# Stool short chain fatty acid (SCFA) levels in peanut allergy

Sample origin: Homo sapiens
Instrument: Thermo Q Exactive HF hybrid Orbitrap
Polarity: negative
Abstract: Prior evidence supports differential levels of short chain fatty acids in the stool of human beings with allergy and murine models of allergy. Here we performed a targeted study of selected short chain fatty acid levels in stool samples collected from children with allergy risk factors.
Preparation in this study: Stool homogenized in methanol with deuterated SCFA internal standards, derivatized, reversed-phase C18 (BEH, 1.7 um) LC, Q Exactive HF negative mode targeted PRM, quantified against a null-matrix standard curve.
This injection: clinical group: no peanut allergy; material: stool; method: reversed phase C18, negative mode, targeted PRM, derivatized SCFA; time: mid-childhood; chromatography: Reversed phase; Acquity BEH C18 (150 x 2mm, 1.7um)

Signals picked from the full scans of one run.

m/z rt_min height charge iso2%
255.151 10.74 1.3e4 - -
228.906 10.74 4.6e3 - -
319.080 10.74 4.5e3 - -
367.136 10.75 8.2e3 - -
273.923 10.75 4.0e3 - -
274.960 10.75 3.9e3 - -
211.097 10.75 1.3e4 - -
171.831 10.75 7.1e3 - -
423.100 10.75 6.2e3 - -
473.115 10.75 4.2e3 - -
157.871 10.76 5.5e3 - -
198.966 10.76 5.0e3 - -
244.948 10.76 4.2e3 - -
343.175 10.76 4.2e3 - -
432.865 10.76 3.8e3 - -
297.062 10.76 1.2e4 - -
229.144 10.76 1.0e4 - -
495.099 10.76 3.9e3 - -
248.891 10.77 4.2e3 - -
283.947 10.77 3.8e3 - -
357.174 10.77 1.8e4 - -
411.160 10.77 4.8e3 - -
184.895 10.77 3.8e3 - -
297.246 10.78 1.2e4 - -
286.097 10.78 6.1e3 - -
150.946 10.78 4.8e3 - -
364.113 10.78 1.7e4 - -
318.027 10.78 6.3e3 - -
315.181 10.78 5.2e3 - -
313.116 10.78 4.3e3 - -
199.936 10.78 3.9e3 - -
345.207 10.79 5.0e3 - -
321.904 10.79 4.3e3 - -
185.118 10.79 5.8e3 - -
325.080 10.80 8.3e3 - -
241.914 10.80 5.0e3 - -
195.924 10.80 4.9e3 - -
381.115 10.80 4.6e3 - -
314.168 10.80 4.3e3 - -
226.918 10.80 4.2e3 - -
481.088 10.80 5.2e3 - -
215.129 10.80 4.3e3 - -
432.866 10.80 4.3e3 - -
375.182 10.81 3.9e3 - -
482.205 10.81 5.5e3 - -
313.070 10.81 5.2e3 - -
341.143 10.81 4.7e3 - -
330.959 10.82 1.2e4 - -
443.096 10.82 8.7e3 - -
314.152 10.82 3.8e3 - -
171.831 10.82 6.5e3 - -
185.043 10.83 4.9e3 - -
337.889 10.83 3.7e3 - -
157.871 10.83 5.0e3 - -
411.894 10.83 4.4e3 - -
324.882 10.83 4.2e3 - -
449.151 10.84 7.1e3 - -
387.115 10.84 4.2e3 - -
196.885 10.84 4.0e3 - -
254.906 10.85 4.4e3 - -
195.924 10.85 4.0e3 - -
252.884 10.85 4.0e3 - -
325.286 10.85 5.4e3 - -
169.050 10.85 3.9e3 - -
234.934 10.86 4.0e3 - -
323.901 10.86 3.9e3 - -
184.895 10.86 4.1e3 - -
160.892 10.86 3.7e3 - -
343.080 10.87 1.0e4 - -
322.905 10.87 4.4e3 - -
173.118 10.87 4.2e3 - -
187.934 10.87 3.8e3 - -
350.061 10.87 2.1e4 1 -
309.880 10.87 3.9e3 - -
171.831 10.88 7.2e3 - -
272.045 10.88 5.5e3 - -
160.915 10.88 3.9e3 - -
307.080 10.88 2.0e4 1 -
187.133 10.88 1.2e4 - -
157.871 10.88 7.3e3 - -
419.112 10.88 5.9e3 - -
410.861 10.88 4.2e3 - -
351.124 10.89 1.3e4 1 -
235.990 10.89 8.0e3 - -
312.859 10.89 3.7e3 - -
305.119 10.89 1.1e4 - -
325.288 10.89 7.5e3 - -
407.151 10.89 5.7e3 - -
214.879 10.89 4.2e3 - -
437.849 10.89 4.0e3 - -
239.129 10.90 4.4e3 - -
278.134 10.90 1.1e4 - -
392.127 10.90 1.0e4 - -
171.831 10.90 6.4e3 - -
324.140 10.91 1.1e4 - -
297.062 10.91 7.9e3 - -
271.192 10.91 5.5e3 - -
385.169 10.91 4.3e3 - -
244.948 10.91 3.9e3 - -
325.080 10.91 6.4e3 - -
155.931 10.91 3.9e3 - -
482.205 10.92 5.7e3 - -
340.167 10.93 1.1e4 - -
274.047 10.93 4.0e3 - -
354.896 10.93 3.9e3 - -
413.159 10.94 1.5e4 1 -
325.288 10.94 7.2e3 - -
157.871 10.94 5.8e3 - -
481.146 10.94 4.3e3 - -
334.881 10.95 4.7e3 - -
265.142 10.95 2.0e4 - -
333.136 10.96 5.1e3 - -
333.130 10.96 4.8e3 - -
196.885 10.97 4.1e3 - -
